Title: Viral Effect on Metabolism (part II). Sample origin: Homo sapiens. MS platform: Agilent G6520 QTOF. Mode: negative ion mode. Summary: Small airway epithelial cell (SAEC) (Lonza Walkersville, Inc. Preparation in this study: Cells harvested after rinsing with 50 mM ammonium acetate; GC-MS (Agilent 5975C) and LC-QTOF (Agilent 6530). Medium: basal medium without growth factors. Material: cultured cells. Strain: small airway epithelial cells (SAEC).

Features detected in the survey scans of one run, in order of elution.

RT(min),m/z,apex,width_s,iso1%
9.65,210.094,1.7e3,6,-
9.65,345.177,1.6e3,6,-
9.65,587.222,1.5e3,6,-
9.65,157.165,1.4e3,6,-
9.65,435.055,1.4e3,6,-
9.65,1105.279,1.3e3,6,-
9.65,479.309,1.2e3,6,-
9.65,150.057,1.1e3,6,-
9.65,308.163,1.0e3,4,-
9.65,489.015,9.9e2,5,-
9.66,268.870,3.5e3,6,-
9.66,152.924,3.2e3,6,-
9.66,197.859,3.1e3,6,-
9.66,588.983,2.8e3,6,-
9.66,1107.276,2.7e3,6,36
9.66,283.337,2.7e3,6,-
9.66,571.246,2.6e3,6,25
9.66,119.001,2.5e3,6,-
9.66,629.220,2.3e3,6,-
9.66,212.077,2.1e3,6,-
9.66,793.156,2.1e3,6,-
9.66,845.140,2.1e3,6,-
9.66,470.045,1.7e3,6,-
9.66,689.190,1.7e3,6,-
9.66,547.350,1.5e3,6,-
9.66,1169.244,1.5e3,6,-
9.66,731.422,1.5e3,6,-
9.66,231.046,1.4e3,6,-
9.66,931.594,1.3e3,6,-
9.66,518.316,1.2e3,6,-
9.66,702.931,1.2e3,6,-
9.66,889.365,1.2e3,6,-
9.66,903.107,1.1e3,9,-
9.66,619.235,1.0e3,4,-
9.66,435.118,1.0e3,6,-
9.66,164.880,1.0e3,6,-
9.66,253.138,1.0e3,5,-
9.68,849.128,3.4e3,6,-
9.68,136.043,3.2e3,9,-
9.68,475.037,3.1e3,6,-
9.68,263.123,2.4e3,6,-
9.68,1136.530,2.3e3,6,-
9.68,905.105,2.2e3,8,-
9.68,371.075,1.8e3,6,-
9.68,851.125,1.6e3,6,-
9.68,963.082,1.5e3,6,-
9.68,878.386,1.4e3,6,51
9.68,487.018,1.4e3,6,-
9.68,994.335,1.4e3,6,-
9.68,211.128,1.4e3,6,-
9.68,199.857,1.3e3,6,-
9.68,747.164,1.2e3,6,-
9.68,762.900,1.1e3,6,-
9.68,521.285,1.1e3,6,-
9.70,377.082,2.7e3,6,-
9.70,907.101,2.2e3,6,-
9.70,618.241,2.0e3,6,-
9.70,584.990,1.7e3,6,-
9.70,677.209,1.7e3,6,-
9.70,188.041,1.7e3,6,-
9.70,590.983,1.7e3,6,-
9.70,427.048,1.6e3,6,-
9.70,429.046,1.6e3,6,-
9.70,687.193,1.5e3,6,-
9.70,650.466,1.5e3,6,-
9.70,457.267,1.4e3,6,-
9.70,506.156,1.2e3,5,-
9.71,193.109,3.5e3,6,-
9.71,819.413,3.1e3,6,-
9.71,1167.248,2.3e3,6,28
9.71,1078.559,2.1e3,6,-
9.71,1165.252,2.1e3,6,32
9.71,646.958,2.0e3,6,-
9.71,773.420,1.9e3,6,-
9.71,379.146,1.7e3,6,-
9.71,114.054,1.7e3,6,-
9.71,405.173,1.6e3,6,-
9.71,936.361,1.4e3,6,84
9.71,585.225,1.4e3,6,-
9.71,1053.298,1.3e3,6,-
9.71,789.396,1.3e3,6,-
9.71,704.930,1.3e3,6,-
9.71,648.360,1.2e3,6,-
9.71,967.071,1.2e3,6,-
9.71,745.161,1.2e3,5,-
9.71,579.316,1.2e3,6,-
9.71,515.274,1.1e3,8,-
9.71,310.165,1.1e3,6,-
9.71,470.374,1.1e3,6,-
9.71,169.008,1.1e3,10,-
9.71,651.466,1.0e3,6,-
9.71,847.364,1.0e3,6,-
9.76,786.963,3.5e3,4,-
9.76,559.124,3.0e3,8,-
9.76,446.073,2.7e3,12,-
9.76,527.123,2.2e3,6,-
9.76,1108.999,1.9e3,5,-
9.76,114.024,1.9e3,5,-
9.76,195.810,1.8e3,4,-
9.76,134.896,1.6e3,4,-
9.76,274.050,1.5e3,5,-
9.76,573.100,1.3e3,9,-
9.76,789.195,1.2e3,7,-
9.76,687.019,1.1e3,5,-
9.78,932.130,2.8e3,6,-
9.78,251.070,2.1e3,5,-
9.78,231.061,1.7e3,12,-
9.78,787.196,1.6e3,4,-
9.78,504.032,1.6e3,6,-
9.78,467.017,1.4e3,7,-
9.78,587.075,1.3e3,7,-
9.78,199.805,1.1e3,4,-
9.78,605.997,1.0e3,16,-
9.78,937.122,1.0e3,6,-
9.80,376.986,3.4e3,8,-
9.80,819.205,3.3e3,10,-
9.80,831.183,2.2e3,9,-
9.80,434.946,1.9e3,7,-
9.80,168.964,1.7e3,7,-
9.80,731.232,1.6e3,12,-
9.80,435.006,1.4e3,6,-
9.80,187.991,1.4e3,7,-
9.80,889.143,1.3e3,6,-
9.80,448.069,1.2e3,7,-
9.80,833.180,1.1e3,10,-
9.80,1138.246,1.1e3,7,-
9.81,1011.033,2.2e3,9,-
9.81,465.021,1.9e3,7,-
9.81,432.948,1.8e3,7,-
9.81,695.028,1.6e3,5,-
9.81,693.027,1.6e3,7,-
9.81,280.981,1.5e3,17,-
9.81,253.067,1.4e3,9,-
9.81,489.055,1.3e3,7,-
9.81,458.978,1.1e3,7,-
9.81,487.000,1.1e3,5,-
9.81,764.109,1.0e3,6,-
9.83,193.008,3.0e3,12,-
9.83,459.052,2.6e3,15,-
9.83,461.115,2.6e3,8,-
9.83,667.143,2.4e3,7,-
9.83,966.228,1.4e3,17,-
9.83,1091.262,1.1e3,9,-
9.85,429.043,2.7e3,9,-
9.85,706.152,2.1e3,13,-
9.85,253.031,2.0e3,11,-
9.85,895.150,1.7e3,7,-
9.85,111.007,1.6e3,9,-
9.85,689.124,1.5e3,8,-
9.85,897.158,1.5e3,6,-
9.85,513.030,1.5e3,6,-
9.85,491.141,1.3e3,12,-
9.85,119.135,1.1e3,279,-
9.85,721.051,1.0e3,7,-
9.86,453.088,2.9e3,8,-
9.86,399.034,2.3e3,22,-
9.86,869.264,2.1e3,8,-
9.86,322.080,1.5e3,9,-
9.86,481.033,1.4e3,17,-
9.86,422.995,1.3e3,19,-
9.86,190.993,1.3e3,11,-
9.86,669.139,1.1e3,6,-
9.86,708.149,1.1e3,9,-
9.86,233.003,1.1e3,5,-
9.86,1155.232,1.1e3,5,-
9.88,661.097,3.5e3,8,-
9.88,393.067,2.7e3,9,-
9.88,715.154,1.7e3,6,-
9.88,1099.285,1.6e3,6,-
9.88,651.295,1.5e3,10,-
9.88,923.175,1.5e3,9,-
9.88,891.248,1.4e3,6,-
9.88,713.169,1.4e3,8,-
9.90,1170.460,1.2e3,17,79
9.91,909.375,3.1e3,19,-
9.91,399.032,2.5e3,20,-
9.91,522.146,1.3e3,4,-
9.91,659.113,1.3e3,21,-
9.91,639.125,1.2e3,11,-
9.91,775.223,1.1e3,11,-
9.93,157.123,2.9e3,271,-
9.93,414.142,2.6e3,29,-
9.93,1097.271,2.4e3,17,46
9.93,301.093,2.0e3,15,-
9.95,1181.268,1.8e3,16,-
9.95,275.044,1.7e3,4,-
9.95,236.073,1.5e3,15,-
9.95,289.077,1.4e3,10,-
9.95,1183.255,1.2e3,20,-
9.96,322.087,2.1e3,10,-
9.96,405.139,9.9e2,31,-
9.98,1099.308,1.8e3,5,-
9.98,258.057,1.8e3,35,-
9.98,271.084,1.4e3,13,-
9.98,249.033,1.2e3,7,-
10.00,435.121,1.7e3,12,-
10.00,775.236,1.2e3,26,-
10.00,881.026,1.1e3,21,-
10.00,365.261,1.1e3,13,-
10.00,708.135,1.0e3,16,-
10.01,704.375,1.3e3,11,-
10.01,922.239,1.2e3,7,-
10.03,693.264,3.4e3,32,33
10.03,337.052,2.6e3,16,-
10.03,305.074,1.9e3,16,-
10.03,715.244,1.7e3,34,-
10.03,218.103,1.4e3,18,-
10.03,975.325,1.1e3,23,-
10.05,387.030,2.0e3,12,-
10.05,765.158,2.0e3,11,-
10.05,953.344,1.7e3,31,49
10.05,774.225,1.4e3,35,-
10.06,910.381,1.5e3,26,74
10.08,840.256,3.2e3,24,-
10.08,143.107,1.8e3,81,-
10.08,434.187,1.7e3,35,-
10.08,522.156,1.6e3,26,-
10.08,262.076,1.3e3,10,-
10.10,515.170,2.0e3,18,-
10.11,766.163,1.1e3,24,-
10.11,566.109,1.0e3,15,-
10.13,479.185,2.5e3,31,-
10.13,130.042,2.2e3,20,-
10.13,286.100,1.3e3,12,-
10.13,1100.331,1.2e3,20,-
10.13,663.083,1.1e3,9,-
10.13,1041.049,1.1e3,10,-
10.15,841.250,1.9e3,29,-
10.15,637.131,1.1e3,14,-
10.15,366.041,1.1e3,21,-
10.16,1033.305,3.2e3,34,46
10.16,322.089,2.5e3,20,-
10.16,514.144,1.8e3,31,-
10.16,219.081,1.3e3,33,-
10.16,1181.305,1.1e3,12,-
10.18,662.178,3.4e3,31,-
10.18,921.251,3.3e3,20,-
10.18,1099.323,2.3e3,22,-
10.18,515.161,1.8e3,11,-
10.18,730.194,1.6e3,31,-
10.18,205.062,1.1e3,32,-
10.20,1169.445,2.7e3,23,-
10.20,281.098,2.5e3,29,-
10.20,684.160,2.3e3,32,-
10.20,761.249,2.2e3,35,-
10.20,1168.346,2.2e3,23,-
10.20,456.197,1.5e3,27,-
10.20,595.144,1.3e3,25,-
10.20,582.170,1.2e3,30,-
10.21,335.067,3.4e3,34,-
10.21,997.350,3.4e3,32,37
10.21,241.092,3.4e3,36,-
10.21,535.125,2.1e3,31,28
10.21,1055.286,1.0e3,24,-
10.23,663.171,2.1e3,34,-
10.23,1121.316,1.9e3,27,-
10.23,235.180,1.6e3,26,-
10.23,281.248,1.6e3,91,-
10.23,922.253,1.4e3,17,-
10.23,1003.251,1.2e3,26,-
10.25,275.047,2.0e3,21,-
10.25,337.233,1.9e3,12,-
10.25,795.204,1.8e3,27,-
10.25,1027.221,1.8e3,30,-
10.26,782.233,1.7e3,31,-
10.26,910.273,1.3e3,26,-
10.28,435.126,2.0e3,14,-
10.28,1147.277,1.5e3,29,-
10.30,470.117,3.3e3,37,-
10.30,306.072,1.3e3,32,-
10.30,617.128,1.1e3,23,-
10.31,390.115,2.7e3,38,-
10.31,801.216,2.0e3,29,-
10.31,605.134,1.7e3,29,-
10.31,417.069,1.6e3,34,-
10.31,1190.328,1.4e3,28,-
10.31,968.207,1.2e3,31,84
10.31,752.179,1.1e3,20,-
10.31,731.211,1.0e3,12,-
10.33,337.051,3.5e3,19,-
10.33,1167.260,3.0e3,28,-
10.33,943.232,2.4e3,25,-
10.33,930.256,2.3e3,34,-
10.33,825.183,1.8e3,29,-
10.33,623.136,1.3e3,31,-
10.33,879.189,1.2e3,7,-
10.33,1028.224,1.0e3,25,-
10.35,765.162,2.8e3,29,-
10.35,849.145,2.3e3,30,42
10.35,789.121,2.3e3,16,-
10.35,543.135,2.2e3,36,-
10.35,357.044,1.9e3,5,-
10.35,1189.244,1.7e3,12,-
10.35,946.222,1.6e3,29,76
10.35,811.104,1.3e3,11,-
10.35,574.103,1.3e3,20,-
10.35,280.980,1.3e3,16,-
10.35,780.028,1.3e3,169,-
10.35,172.006,1.2e3,30,-
10.35,648.333,1.2e3,8,-
10.35,1059.296,1.1e3,19,-
10.36,542.138,3.4e3,35,-
10.36,451.161,3.2e3,42,-
10.36,729.102,3.1e3,15,34
10.36,484.101,3.0e3,36,45
10.36,604.141,2.5e3,35,-
10.36,967.195,2.5e3,35,-
10.36,991.164,2.2e3,13,41
10.36,435.120,1.8e3,26,-
10.36,218.101,1.6e3,17,-
10.36,871.125,1.4e3,12,-
10.36,799.224,1.3e3,35,-
10.36,1058.209,1.3e3,10,-
10.36,754.158,1.3e3,16,-
10.36,537.160,1.1e3,33,-
10.38,130.043,2.6e3,43,-
10.38,1013.146,2.5e3,12,-
10.38,455.167,2.1e3,37,-
10.38,692.158,1.8e3,15,-
10.38,717.399,1.7e3,23,-
10.38,435.126,1.7e3,13,-
10.38,719.399,1.6e3,21,-
10.38,989.182,1.5e3,32,-
10.38,1036.214,1.5e3,6,-
10.38,672.373,1.4e3,31,-
10.38,211.059,1.4e3,32,-
10.38,313.079,1.3e3,25,-
10.38,835.071,1.1e3,10,-
10.38,670.357,1.0e3,16,-
10.40,343.074,3.3e3,39,-
10.40,587.084,3.3e3,18,-
10.40,863.491,2.7e3,39,63
10.40,492.100,2.6e3,32,-
10.40,929.162,2.0e3,15,-
10.40,1035.123,1.9e3,11,-
10.40,813.082,1.6e3,14,58
10.40,887.197,1.5e3,30,-
10.40,647.342,1.5e3,19,-
10.40,633.299,1.5e3,22,-
10.40,552.120,1.5e3,35,-
10.40,663.380,1.4e3,19,-
10.40,718.390,1.3e3,17,-
10.40,909.173,1.2e3,9,-
10.40,439.052,1.2e3,19,-
10.40,574.096,1.1e3,10,-
10.40,965.139,1.0e3,6,-
10.40,669.081,1.0e3,7,-
10.40,194.060,1.0e3,12,-
10.40,746.415,1.0e3,17,-
10.40,1119.114,9.9e2,6,-
10.41,611.043,3.5e3,17,-
10.41,116.072,2.4e3,159,-
10.41,688.370,2.1e3,19,-
10.41,837.476,2.1e3,25,55
10.41,705.387,2.1e3,20,-
10.41,262.073,1.4e3,50,-
10.41,860.077,1.1e3,11,-
10.41,641.092,1.1e3,12,-
10.41,702.382,1.1e3,26,-
10.41,576.083,1.1e3,11,-
10.41,680.063,1.0e3,8,-
10.43,689.398,3.3e3,23,-
10.43,419.051,2.6e3,21,-
10.43,301.060,2.1e3,8,-
10.43,776.142,1.9e3,15,-
10.43,371.082,1.4e3,9,-
10.43,715.409,1.4e3,23,-
10.43,811.086,1.4e3,4,-
10.43,523.035,1.2e3,21,-
10.45,569.031,2.8e3,14,-
10.45,793.054,2.6e3,13,-
10.45,704.370,2.2e3,23,-
10.45,359.030,2.2e3,16,-
10.45,859.033,2.2e3,9,-
10.45,731.409,2.0e3,23,70
10.45,865.468,1.9e3,25,62
10.45,292.041,1.9e3,22,-
10.45,561.125,1.5e3,14,-
10.45,798.121,1.5e3,15,-
10.45,691.379,1.3e3,45,-
10.45,866.453,1.3e3,7,-
10.45,717.008,1.3e3,7,-
10.45,531.215,1.2e3,25,-
10.45,539.139,1.1e3,14,-
10.45,795.048,1.1e3,4,-
10.45,943.024,1.1e3,6,-
10.45,646.350,1.0e3,22,-
10.45,908.057,1.0e3,46,-
10.46,671.068,3.2e3,18,-
10.46,590.253,2.6e3,21,-
10.46,538.043,2.4e3,14,-
10.46,201.028,2.2e3,38,-
10.46,635.004,2.1e3,20,-
10.46,693.046,2.0e3,11,-
10.46,463.066,1.9e3,25,-
10.46,690.384,1.8e3,11,-
10.46,527.144,1.8e3,7,-
10.46,337.106,1.7e3,23,-
10.46,1010.038,1.5e3,18,-
10.46,703.382,1.5e3,28,-
